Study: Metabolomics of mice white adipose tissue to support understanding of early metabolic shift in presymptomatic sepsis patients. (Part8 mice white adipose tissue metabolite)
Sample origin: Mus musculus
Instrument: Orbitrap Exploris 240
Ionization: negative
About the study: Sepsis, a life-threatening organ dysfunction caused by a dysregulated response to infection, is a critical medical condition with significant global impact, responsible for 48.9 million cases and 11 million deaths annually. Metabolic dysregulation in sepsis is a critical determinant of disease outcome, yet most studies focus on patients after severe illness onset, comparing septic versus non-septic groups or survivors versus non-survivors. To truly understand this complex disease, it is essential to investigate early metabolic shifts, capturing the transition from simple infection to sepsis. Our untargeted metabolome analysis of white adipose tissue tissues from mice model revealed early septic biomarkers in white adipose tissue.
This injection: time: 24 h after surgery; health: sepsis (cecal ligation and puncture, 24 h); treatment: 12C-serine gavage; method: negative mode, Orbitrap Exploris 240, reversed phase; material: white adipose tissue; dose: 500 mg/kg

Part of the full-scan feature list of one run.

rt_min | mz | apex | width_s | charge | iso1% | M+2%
10.70 | 403.849 | 3.4e4 | 11 | - | - | -
10.70 | 616.767 | 3.2e4 | 7 | - | - | -
10.71 | 219.951 | 1.0e5 | 15 | - | - | -
10.71 | 462.878 | 7.3e4 | 43 | - | - | -
10.71 | 450.842 | 3.3e4 | 7 | - | - | -
10.72 | 513.311 | 1.2e5 | 5 | - | - | -
10.72 | 218.952 | 3.1e4 | 6 | - | - | -
10.72 | 181.907 | 2.9e4 | 14 | - | - | -
10.72 | 117.000 | 2.6e4 | 13 | - | - | -
10.73 | 756.740 | 3.9e4 | 19 | - | - | -
10.73 | 159.008 | 3.8e4 | 9 | - | - | -
10.73 | 327.906 | 3.6e4 | 35 | - | - | -
10.73 | 248.922 | 3.3e4 | 14 | - | - | -
10.73 | 190.924 | 3.3e4 | 4 | - | - | -
10.73 | 292.883 | 3.2e4 | 5 | - | - | -
10.73 | 158.893 | 3.2e4 | 16 | - | - | -
10.75 | 222.901 | 5.9e4 | 96 | - | - | -
10.75 | 260.917 | 5.0e4 | 81 | - | - | -
10.75 | 414.851 | 3.2e4 | 11 | - | - | -
10.76 | 209.919 | 4.0e4 | 8 | - | - | -
10.76 | 748.725 | 3.9e4 | 21 | - | - | -
10.76 | 131.944 | 3.1e4 | 3 | - | - | -
10.76 | 208.977 | 2.7e4 | 3 | - | - | -
10.77 | 372.900 | 4.3e4 | 57 | - | - | -
10.77 | 159.887 | 3.7e4 | 10 | - | - | -
10.77 | 203.074 | 3.4e4 | 10 | - | - | -
10.77 | 594.838 | 3.2e4 | 22 | - | - | -
10.77 | 157.863 | 3.1e4 | 7 | - | - | -
10.77 | 299.824 | 2.7e4 | 6 | - | - | -
10.78 | 159.947 | 2.7e4 | 5 | - | - | -
10.79 | 184.890 | 4.7e4 | 114 | - | - | -
10.79 | 189.889 | 3.7e4 | 15 | - | - | -
10.79 | 606.788 | 3.3e4 | 12 | - | - | -
10.79 | 261.900 | 3.1e4 | 6 | - | - | -
10.79 | 598.779 | 3.0e4 | 9 | - | - | -
10.79 | 152.978 | 2.8e4 | 7 | - | - | -
10.79 | 132.923 | 2.8e4 | 7 | - | - | -
10.79 | 337.876 | 2.7e4 | 10 | - | - | -
10.80 | 533.808 | 3.6e4 | 8 | - | - | -
10.80 | 488.779 | 3.2e4 | 11 | - | - | -
10.81 | 219.950 | 9.8e4 | 8 | - | - | -
10.81 | 306.908 | 4.1e4 | 28 | - | - | -
10.81 | 186.934 | 3.8e4 | 36 | - | - | -
10.81 | 192.890 | 3.4e4 | 16 | - | - | -
10.81 | 550.799 | 3.0e4 | 8 | - | - | -
10.82 | 321.211 | 9.0e4 | 5 | - | - | -
10.82 | 557.870 | 4.0e4 | 13 | - | - | -
10.82 | 178.904 | 3.8e4 | 49 | - | - | -
10.82 | 119.033 | 2.9e4 | 32 | - | - | -
10.82 | 612.749 | 2.9e4 | 9 | - | - | -
10.83 | 557.337 | 6.5e4 | 5 | - | - | -
10.83 | 617.768 | 3.6e4 | 26 | - | - | -
10.83 | 678.796 | 3.0e4 | 21 | - | - | -
10.83 | 328.891 | 2.9e4 | 5 | - | - | -
10.84 | 89.941 | 3.4e4 | 31 | - | - | -
10.84 | 221.843 | 3.2e4 | 5 | - | - | -
10.84 | 264.889 | 2.8e4 | 12 | - | - | -
10.85 | 256.868 | 3.5e4 | 51 | - | - | -
10.85 | 519.778 | 3.4e4 | 23 | - | - | -
10.85 | 218.868 | 3.3e4 | 5 | - | - | -
10.85 | 204.974 | 2.6e4 | 10 | - | - | -
10.85 | 262.858 | 2.6e4 | 5 | - | - | -
10.87 | 478.777 | 5.3e4 | 79 | - | - | -
10.87 | 624.755 | 5.1e4 | 45 | - | - | -
10.87 | 288.937 | 4.9e4 | 63 | - | - | -
10.87 | 212.921 | 4.8e4 | 34 | - | - | -
10.87 | 357.922 | 4.5e4 | 118 | - | - | -
10.87 | 176.949 | 3.5e4 | 34 | - | - | -
10.87 | 644.850 | 3.1e4 | 6 | - | - | -
10.87 | 318.891 | 3.0e4 | 5 | - | - | -
10.87 | 154.974 | 2.9e4 | 8 | - | - | -
10.87 | 667.704 | 2.7e4 | 13 | - | - | -
10.88 | 297.925 | 3.3e4 | 18 | - | - | -
10.88 | 404.954 | 3.2e4 | 17 | - | - | -
10.89 | 223.951 | 3.7e4 | 18 | - | - | -
10.89 | 630.764 | 3.6e4 | 4 | - | - | -
10.89 | 557.813 | 3.0e4 | 13 | - | - | -
10.89 | 284.878 | 2.6e4 | 7 | - | - | -
10.90 | 488.778 | 4.6e4 | 7 | - | - | -
10.90 | 616.767 | 3.7e4 | 12 | - | - | -
10.90 | 216.870 | 3.4e4 | 16 | - | - | -
10.90 | 131.944 | 3.0e4 | 4 | - | - | -
10.90 | 464.164 | 2.9e4 | 12 | - | - | -
10.90 | 251.915 | 2.9e4 | 5 | - | - | -
10.90 | 215.862 | 2.8e4 | 28 | - | - | -
10.91 | 130.984 | 3.7e4 | 9 | - | - | -
10.91 | 83.931 | 3.7e4 | 11 | - | - | -
10.91 | 141.936 | 3.5e4 | 11 | - | - | -
10.91 | 535.807 | 3.5e4 | 14 | - | - | -
10.91 | 191.946 | 3.4e4 | 9 | - | - | -
10.91 | 117.000 | 3.3e4 | 10 | - | - | -
10.91 | 731.720 | 2.8e4 | 8 | - | - | -
10.91 | 146.942 | 2.7e4 | 18 | - | - | -
10.92 | 362.941 | 4.3e4 | 55 | - | - | -
10.92 | 346.863 | 3.8e4 | 18 | - | - | -
10.92 | 414.851 | 3.0e4 | 24 | - | - | -
10.92 | 402.851 | 2.7e4 | 7 | - | - | -
10.93 | 219.951 | 9.9e4 | 6 | - | - | -
10.93 | 102.934 | 7.1e4 | 8 | - | - | -
10.93 | 214.926 | 4.2e4 | 36 | - | - | -
10.93 | 860.678 | 3.3e4 | 16 | - | - | -
10.93 | 493.819 | 3.3e4 | 14 | - | - | -
10.93 | 344.864 | 3.0e4 | 30 | - | - | -
10.94 | 330.899 | 3.3e4 | 13 | - | - | -
10.94 | 321.872 | 3.1e4 | 26 | - | - | -
10.95 | 451.808 | 3.1e4 | 28 | - | - | -
10.95 | 171.947 | 3.0e4 | 6 | - | - | -
10.96 | 601.363 | 4.0e4 | 5 | - | - | -
10.96 | 199.887 | 3.8e4 | 16 | - | - | -
10.96 | 290.890 | 2.8e4 | 7 | - | - | -
10.97 | 219.950 | 9.6e4 | 7 | - | - | -
10.97 | 690.749 | 3.2e4 | 41 | - | - | -
10.97 | 306.908 | 3.1e4 | 9 | - | - | -
10.99 | 180.919 | 3.3e4 | 11 | - | - | -
10.99 | 251.915 | 3.3e4 | 5 | - | - | -
10.99 | 220.945 | 2.6e4 | 7 | - | - | -
11.00 | 182.902 | 4.1e4 | 70 | - | - | -
11.00 | 276.896 | 3.3e4 | 67 | - | - | -
11.00 | 333.864 | 3.2e4 | 12 | - | - | -
11.01 | 127.942 | 4.8e4 | 89 | - | - | -
11.01 | 173.876 | 3.3e4 | 13 | - | - | -
11.01 | 538.802 | 3.3e4 | 20 | - | - | -
11.01 | 128.871 | 3.2e4 | 5 | - | - | -
11.01 | 679.705 | 3.0e4 | 8 | - | - | -
11.01 | 328.891 | 2.9e4 | 9 | - | - | -
11.02 | 384.874 | 4.2e4 | 15 | - | - | -
11.03 | 251.938 | 4.7e4 | 125 | - | - | -
11.03 | 221.843 | 3.3e4 | 7 | - | - | -
11.03 | 147.942 | 3.0e4 | 22 | - | - | -
11.03 | 722.792 | 3.0e4 | 4 | - | - | -
11.04 | 102.933 | 7.2e4 | 6 | - | - | -
11.04 | 271.228 | 5.5e4 | 3 | - | - | -
11.04 | 212.921 | 5.5e4 | 7 | - | - | -
11.04 | 214.880 | 4.1e4 | 36 | - | - | -
11.04 | 748.724 | 3.9e4 | 13 | - | - | -
11.04 | 403.850 | 3.8e4 | 28 | - | - | -
11.04 | 187.098 | 3.4e4 | 36 | - | - | -
11.04 | 179.903 | 3.3e4 | 4 | - | - | -
11.04 | 336.846 | 2.6e4 | 6 | - | - | -
11.05 | 494.815 | 2.8e4 | 11 | - | - | -
11.06 | 191.932 | 5.5e4 | 37 | - | - | -
11.07 | 162.934 | 3.5e4 | 20 | - | - | -
11.08 | 582.881 | 3.3e4 | 15 | - | - | -
11.08 | 309.174 | 3.3e4 | 5 | - | - | -
11.08 | 550.799 | 3.0e4 | 8 | - | - | -
11.08 | 159.008 | 2.8e4 | 14 | - | - | -
11.08 | 472.812 | 2.7e4 | 4 | - | - | -
11.08 | 455.787 | 2.6e4 | 9 | - | - | -
11.08 | 685.757 | 2.6e4 | 7 | - | - | -
11.10 | 816.710 | 3.0e4 | 3 | - | - | -
11.11 | 121.905 | 6.0e4 | 16 | - | - | -
11.11 | 241.914 | 5.2e4 | 6 | - | - | -
11.11 | 266.896 | 4.4e4 | 54 | - | - | -
11.11 | 114.949 | 3.7e4 | 3 | - | - | -
11.11 | 209.919 | 3.5e4 | 5 | - | - | -
11.11 | 493.819 | 3.5e4 | 4 | - | - | -
11.11 | 452.923 | 3.3e4 | 36 | - | - | -
11.11 | 343.893 | 3.3e4 | 28 | - | - | -
11.11 | 507.876 | 3.1e4 | 10 | - | - | -
11.11 | 248.922 | 3.1e4 | 27 | - | - | -
11.11 | 498.851 | 2.6e4 | 9 | - | - | -
11.12 | 192.890 | 3.5e4 | 7 | - | - | -
11.12 | 203.074 | 3.5e4 | 7 | - | - | -
11.12 | 89.941 | 3.2e4 | 5 | - | - | -
11.13 | 466.796 | 3.5e4 | 11 | - | - | -
11.13 | 216.870 | 3.3e4 | 5 | - | - | -
11.13 | 533.807 | 3.1e4 | 3 | - | - | -
11.13 | 176.949 | 3.1e4 | 9 | - | - | -
11.13 | 148.939 | 3.1e4 | 12 | - | - | -
11.14 | 450.842 | 3.5e4 | 14 | - | - | -
11.14 | 223.951 | 3.4e4 | 22 | - | - | -
11.14 | 477.778 | 3.4e4 | 9 | - | - | -
11.14 | 608.736 | 3.1e4 | 12 | - | - | -
11.14 | 539.825 | 3.1e4 | 12 | - | - | -
11.14 | 147.935 | 2.7e4 | 16 | - | - | -
11.15 | 219.951 | 1.0e5 | 11 | - | - | -
11.15 | 204.974 | 3.5e4 | 14 | - | - | -
11.15 | 191.946 | 2.9e4 | 7 | - | - | -
11.16 | 439.837 | 3.3e4 | 5 | - | - | -
11.17 | 102.934 | 7.4e4 | 7 | - | - | -
11.17 | 166.994 | 3.5e4 | 18 | - | - | -
11.17 | 451.808 | 2.7e4 | 7 | - | - | -
11.17 | 262.858 | 2.7e4 | 11 | - | - | -
11.17 | 141.868 | 2.7e4 | 11 | - | - | -
11.18 | 474.192 | 4.3e4 | 123 | - | - | -
11.19 | 302.874 | 3.9e4 | 21 | - | - | -
11.19 | 179.903 | 3.6e4 | 10 | - | - | -
11.19 | 690.749 | 3.5e4 | 18 | - | - | -
11.19 | 214.926 | 3.3e4 | 18 | - | - | -
11.19 | 117.000 | 3.2e4 | 12 | - | - | -
11.19 | 158.893 | 3.2e4 | 9 | - | - | -
11.19 | 209.929 | 2.6e4 | 6 | - | - | -
11.21 | 330.827 | 3.1e4 | 5 | - | - | -
11.21 | 141.936 | 3.0e4 | 19 | - | - | -
11.21 | 482.811 | 2.6e4 | 9 | - | - | -
11.22 | 319.890 | 3.7e4 | 26 | - | - | -
11.22 | 355.849 | 3.6e4 | 32 | - | - | -
11.22 | 398.887 | 3.0e4 | 18 | - | - | -
11.22 | 318.891 | 2.7e4 | 10 | - | - | -
11.23 | 522.776 | 3.9e4 | 28 | - | - | -
